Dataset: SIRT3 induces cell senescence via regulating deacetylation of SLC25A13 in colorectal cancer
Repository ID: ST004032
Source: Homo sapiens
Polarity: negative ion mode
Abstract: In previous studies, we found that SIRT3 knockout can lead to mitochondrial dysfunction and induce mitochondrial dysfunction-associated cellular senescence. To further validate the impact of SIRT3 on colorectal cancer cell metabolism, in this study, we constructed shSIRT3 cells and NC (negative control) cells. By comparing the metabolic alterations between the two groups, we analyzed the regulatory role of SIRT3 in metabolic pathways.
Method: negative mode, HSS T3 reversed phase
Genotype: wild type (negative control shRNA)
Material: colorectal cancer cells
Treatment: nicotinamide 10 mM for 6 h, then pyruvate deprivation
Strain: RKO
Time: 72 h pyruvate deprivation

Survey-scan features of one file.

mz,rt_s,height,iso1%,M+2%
203.066,96,4.0e5,-,-
225.914,96,3.8e5,-,-
191.853,96,3.4e5,-,-
239.076,96,3.4e5,-,-
229.047,96,3.2e5,-,-
171.065,96,3.2e5,-,-
138.018,96,3.1e5,-,-
328.079,96,2.9e5,-,-
696.040,96,2.9e5,-,-
164.034,96,2.2e5,-,-
313.051,96,2.0e5,-,-
177.955,96,2.0e5,-,-
217.010,97,6.9e5,-,-
144.957,97,5.5e5,-,-
390.993,97,4.6e5,-,-
358.089,97,3.8e5,-,-
236.970,97,3.6e5,-,-
241.915,97,3.4e5,-,-
286.925,97,2.8e5,-,-
185.961,97,2.5e5,-,-
344.987,97,2.4e5,-,-
283.102,97,2.3e5,-,-
145.085,97,2.3e5,-,-
694.960,97,2.0e5,-,-
269.940,97,1.8e5,-,-
322.113,97,1.3e5,-,-
158.044,98,1.7e6,-,-
189.856,98,1.7e6,-,-
89.050,98,1.3e6,-,-
323.007,98,1.1e6,-,-
300.962,98,4.8e5,-,-
280.980,98,4.5e5,-,-
208.972,98,4.1e5,-,-
374.003,98,3.8e5,71,-
285.941,98,3.0e5,-,-
203.041,98,2.8e5,-,-
377.896,98,2.6e5,-,-
173.055,98,2.4e5,-,-
234.913,98,2.3e5,-,-
328.960,98,2.3e5,-,-
644.027,98,2.2e5,-,-
89.030,98,2.2e5,-,-
329.968,98,1.2e5,-,-
227.972,98,6.4e5,-,-
234.953,98,5.5e5,-,-
124.999,98,4.6e5,-,-
230.979,98,4.2e5,-,-
310.881,98,3.1e5,-,-
159.028,98,2.4e5,-,-
286.015,98,2.2e5,-,-
307.033,98,2.1e5,-,-
402.993,98,1.2e5,-,-
278.980,99,1.7e6,-,-
229.951,99,1.4e6,-,-
91.002,99,1.3e6,-,-
179.054,99,1.2e6,-,-
96.836,99,9.1e5,-,-
262.054,99,7.5e5,-,-
201.050,99,6.7e5,-,-
229.971,99,6.4e5,-,-
151.037,99,5.4e5,-,-
267.943,99,5.4e5,-,-
155.008,99,4.8e5,-,-
100.002,99,4.6e5,-,-
186.044,99,4.4e5,-,-
159.877,99,4.3e5,-,-
330.042,99,3.4e5,-,-
146.995,99,3.2e5,-,-
407.984,99,3.2e5,-,-
213.036,99,3.0e5,-,-
141.017,99,2.9e5,-,-
325.006,99,2.8e5,-,-
172.984,99,1.4e5,-,-
474.076,99,1.3e5,-,-
122.023,100,1.3e6,-,-
337.999,100,9.5e5,-,-
202.040,100,9.4e5,-,-
306.048,100,8.6e5,-,-
275.912,100,5.5e5,-,-
273.915,100,5.2e5,-,-
207.999,100,5.0e5,-,-
343.980,100,4.7e5,-,-
149.032,100,4.6e5,-,-
293.992,100,3.9e5,-,-
308.884,100,3.6e5,-,-
326.962,100,3.6e5,-,-
282.975,100,3.2e5,-,-
384.023,100,3.1e5,-,-
75.007,100,2.7e5,-,-
275.987,100,2.5e5,-,-
452.010,100,2.4e5,-,-
306.934,100,2.3e5,-,-
158.013,100,2.1e5,-,-
300.935,100,1.2e5,-,-
233.945,101,1.1e6,-,-
187.107,101,5.9e5,-,-
779.102,101,5.1e5,16,-
263.007,101,4.2e5,-,-
243.967,101,3.6e5,-,-
166.035,101,3.0e5,-,-
103.002,101,2.9e5,-,-
382.025,101,2.7e5,-,-
277.983,101,2.6e5,-,-
283.944,102,6.9e5,-,-
146.964,102,6.7e5,-,-
332.108,102,5.3e5,-,-
248.018,102,2.6e5,-,-
148.042,103,1.6e6,-,-
336.991,103,9.1e5,-,-
335.108,103,6.9e5,-,-
466.977,103,3.8e5,-,-
278.054,103,3.0e5,-,-
770.995,103,2.9e5,-,-
327.970,103,2.7e5,-,-
420.914,103,2.6e5,-,-
355.075,103,2.4e5,-,-
568.963,103,2.1e5,-,-
290.986,103,1.2e5,-,-
103.918,104,9.7e5,-,-
435.040,104,6.6e5,-,-
143.008,104,5.0e5,-,-
465.970,104,4.8e5,-,-
242.077,104,4.6e5,-,-
363.053,104,3.5e5,-,-
186.952,104,2.0e5,-,-
138.054,104,2.0e5,-,-
811.042,104,1.9e5,-,-
94.979,104,1.6e5,-,-
133.014,105,7.5e5,-,-
196.046,105,6.1e5,-,-
291.994,105,4.5e5,-,-
176.055,105,3.4e5,-,-
448.899,105,2.5e5,-,-
107.034,105,2.4e5,-,-
386.023,105,2.4e5,-,-
190.948,105,2.2e5,-,-
145.012,105,2.2e5,-,-
201.112,105,1.9e5,-,-
345.944,105,1.6e5,-,-
363.097,105,1.4e5,-,-
218.028,106,4.3e5,-,-
98.954,106,2.7e5,-,-
260.056,106,2.0e5,-,-
390.114,106,1.8e5,-,-
302.941,106,1.4e5,-,-
127.013,107,1.6e6,-,-
281.053,107,6.7e5,-,-
173.019,107,5.9e5,-,-
164.037,107,4.3e5,-,-
295.971,107,2.9e5,-,-
288.083,107,2.8e5,-,-
525.996,107,2.0e5,-,-
386.989,107,1.3e5,-,-
325.032,108,1.7e6,-,-
132.866,108,1.6e6,-,-
187.071,108,1.2e6,-,-
293.973,108,1.1e6,-,-
216.030,108,6.3e5,-,-
323.011,108,5.1e5,-,-
162.018,108,4.6e5,-,-
357.033,108,3.7e5,-,-
347.039,108,3.0e5,-,-
297.952,108,2.6e5,-,-
809.040,108,2.5e5,-,-
412.996,108,2.3e5,-,-
339.022,108,2.2e5,-,-
372.020,108,2.1e5,-,-
435.004,108,1.8e5,-,-
572.002,108,1.5e5,-,-
293.044,108,1.5e5,-,-
256.935,108,1.5e5,-,-
647.062,109,1.2e6,21,-
421.005,109,1.1e6,11,-
380.986,109,9.9e5,14,36
134.863,109,8.9e5,-,-
136.861,109,4.3e5,-,-
423.955,109,2.3e5,-,-
424.074,109,2.2e5,-,-
930.106,109,1.9e5,-,-
402.967,109,1.8e5,-,-
292.965,109,1.6e5,-,-
345.009,110,4.7e5,-,-
408.004,110,4.3e5,-,-
669.044,110,3.5e5,35,-
112.015,110,2.7e5,-,-
414.921,110,2.0e5,-,-
185.864,110,2.0e5,-,-
256.949,110,1.8e5,-,-
111.022,110,1.7e5,-,-
80.757,110,1.7e5,-,-
509.497,110,1.4e5,-,-
258.950,110,1.4e5,-,-
411.915,110,1.3e5,-,-
87.043,110,1.2e5,-,-
413.022,111,6.3e5,-,-
421.944,111,5.3e5,-,-
373.028,111,3.9e5,-,-
491.509,111,2.6e5,-,-
355.017,111,2.3e5,-,-
420.994,111,2.1e5,-,-
245.066,111,2.0e5,-,-
326.035,111,1.6e5,-,-
152.033,111,1.6e5,-,-
346.124,111,1.5e5,-,-
515.054,111,1.4e5,-,-
142.973,111,1.3e5,-,-
287.052,111,1.3e5,-,-
422.952,112,1.2e6,-,-
245.077,112,1.0e6,18,-
567.096,112,5.4e5,-,-
412.923,112,5.3e5,-,-
442.987,112,3.6e5,-,-
164.955,112,3.1e5,-,-
301.020,112,2.5e5,-,-
463.955,112,2.3e5,-,-
188.911,112,2.2e5,-,-
283.050,112,2.1e5,-,-
424.952,112,2.0e5,-,-
280.021,112,1.9e5,-,-
417.950,112,1.8e5,-,-
490.938,112,1.7e5,-,-
467.949,112,1.5e5,-,-
173.117,112,1.2e5,-,-
291.082,113,1.1e6,12,-
129.054,113,5.3e5,-,-
196.893,113,3.3e5,-,-
341.038,113,2.9e5,-,-
240.048,113,2.7e5,-,-
322.841,113,1.9e5,-,-
104.952,113,1.8e5,-,-
652.092,113,1.7e5,-,-
390.869,113,1.7e5,-,-
474.051,113,1.6e5,-,-
457.921,113,1.5e5,-,-
127.013,114,1.5e6,-,-
630.110,114,8.0e5,25,-
115.038,114,5.0e5,-,-
283.902,114,1.4e5,-,-
430.040,114,1.4e5,-,-
242.899,114,1.2e5,-,-
117.017,115,1.7e6,-,-
121.028,115,1.4e6,-,-
116.033,115,1.0e6,-,-
180.898,115,7.9e5,-,-
670.089,115,3.5e5,-,-
174.039,115,3.4e5,-,-
182.895,115,3.0e5,-,-
193.814,115,1.4e5,-,-
146.026,115,1.4e5,-,-
450.897,115,1.2e5,-,-
153.029,116,6.8e5,-,-
166.049,116,6.2e5,-,-
427.024,116,2.9e5,-,-
163.023,116,2.5e5,-,-
333.057,116,2.2e5,-,-
143.863,116,1.9e5,-,-
224.825,116,1.7e5,-,-
306.057,117,9.4e5,-,-
311.048,117,5.2e5,-,-
102.955,117,4.7e5,-,-
136.908,117,2.7e5,-,-
341.028,117,1.7e5,-,-
87.923,117,1.5e5,-,-
248.113,117,1.3e5,-,-
354.060,117,1.2e5,-,-
132.866,118,1.1e6,-,-
258.915,118,4.0e5,-,-
299.918,118,1.6e5,-,-
387.983,118,1.4e5,-,-
427.981,118,1.4e5,-,-
138.054,118,1.4e5,-,-
447.003,118,1.3e5,-,-
253.907,119,5.3e5,-,-
197.901,119,4.0e5,-,-
388.991,119,2.3e5,-,-
146.023,119,2.2e5,-,-
336.857,119,2.2e5,-,-
88.010,119,2.0e5,-,-
236.929,119,1.7e5,-,-
590.123,119,1.5e5,-,-
448.003,119,1.3e5,-,-
180.971,119,1.3e5,-,-
613.137,120,1.2e6,24,-
361.995,120,3.3e5,-,-
105.934,120,2.1e5,-,-
129.017,121,1.2e6,-,-
483.033,121,2.9e5,-,-
128.037,121,1.9e5,-,-
196.883,121,1.5e5,-,-
232.064,121,1.5e5,-,-
396.044,121,1.4e5,-,-
76.010,121,1.4e5,-,-
304.059,121,1.3e5,-,-
291.876,121,1.2e5,-,-
358.987,122,4.2e5,-,-
255.904,122,2.9e5,-,-
524.937,122,2.5e5,-,-
675.119,122,1.6e5,-,-
338.065,123,6.6e5,-,-
272.088,123,3.9e5,-,-
90.932,123,2.6e5,-,-
227.893,123,2.2e5,-,-
613.157,123,1.8e5,-,-
363.990,123,1.6e5,-,-
426.034,123,1.4e5,-,-
338.858,123,1.3e5,-,-
359.994,124,9.9e5,17,-
653.137,124,5.5e5,30,-
395.971,124,4.4e5,-,-
404.041,124,3.2e5,-,-
404.053,124,3.2e5,-,-
197.888,124,2.4e5,-,-
935.136,124,2.1e5,-,-
391.053,124,1.9e5,-,-
450.997,124,1.8e5,-,-
397.968,124,1.7e5,-,-
482.529,124,1.5e5,-,-
364.034,124,1.3e5,-,-
231.061,125,1.7e6,-,-
127.013,125,1.5e6,-,-
89.019,125,3.2e5,-,-
344.031,125,1.4e5,-,-
121.028,126,1.5e6,-,-
225.896,126,6.5e5,-,-
194.923,126,2.5e5,-,-
85.028,126,1.9e5,-,-
112.050,126,1.2e5,-,-
102.947,127,2.4e5,-,-
128.038,127,2.0e5,-,-
255.821,127,1.6e5,-,-
89.924,127,1.5e5,-,-
293.044,127,1.4e5,-,-
363.875,127,1.3e5,-,-
336.059,127,1.3e5,-,-
160.891,127,1.3e5,-,-
261.072,128,4.8e5,-,-
307.855,128,3.9e5,-,-
187.872,128,1.6e5,-,-
439.094,129,4.9e5,-,-
207.835,129,4.6e5,-,-
217.864,129,2.9e5,-,-
352.852,129,2.0e5,-,-
352.495,129,2.0e5,-,-
222.828,129,2.0e5,-,-
216.875,129,1.9e5,-,-
209.832,129,1.7e5,-,-
606.556,129,1.2e5,-,-
214.878,130,6.2e5,-,-
205.838,130,5.3e5,-,-
154.049,130,1.9e5,-,-
215.867,131,4.5e5,-,-
295.946,131,1.7e5,-,-
115.013,131,1.4e5,-,-
199.898,131,1.4e5,-,-
179.935,131,1.3e5,-,-
360.070,131,1.3e5,-,-
134.045,132,1.7e6,-,-
233.929,132,2.9e5,-,-
348.858,132,2.5e5,-,-
241.891,132,2.3e5,-,-
93.033,132,1.2e5,-,-
404.129,133,3.6e5,-,-
188.931,133,2.4e5,-,-
686.012,133,1.2e5,-,-
92.023,134,8.3e5,-,-
133.049,134,2.9e5,-,-
726.971,134,2.3e5,-,-
215.008,135,4.4e5,-,-
415.045,135,1.7e5,-,-
696.967,135,1.7e5,-,-
191.930,135,1.3e5,-,-
404.013,136,4.2e5,-,-
953.134,136,3.2e5,33,-
435.950,136,2.6e5,-,-
346.073,136,2.2e5,-,-
643.518,136,1.4e5,-,-
807.063,136,1.2e5,-,-
436.049,137,5.9e5,-,-
431.031,137,3.0e5,-,-
129.974,137,2.1e5,-,-
709.111,137,1.7e5,-,-
118.021,137,1.3e5,-,-
178.976,137,1.2e5,-,-
698.968,137,1.2e5,-,-
414.042,138,1.3e6,-,-
445.979,138,9.1e5,16,-
693.116,138,6.1e5,37,-
444.033,138,5.2e5,-,-
502.519,138,3.9e5,53,-
727.978,138,3.3e5,-,-
232.930,138,2.5e5,-,-
134.980,138,2.3e5,-,-
490.976,138,1.8e5,-,-
975.115,138,1.8e5,-,-
529.015,138,1.8e5,-,-
219.050,138,1.5e5,-,-
486.982,138,1.4e5,-,-
199.096,138,1.4e5,-,-
605.600,138,1.3e5,-,-
217.081,139,1.6e6,9,-
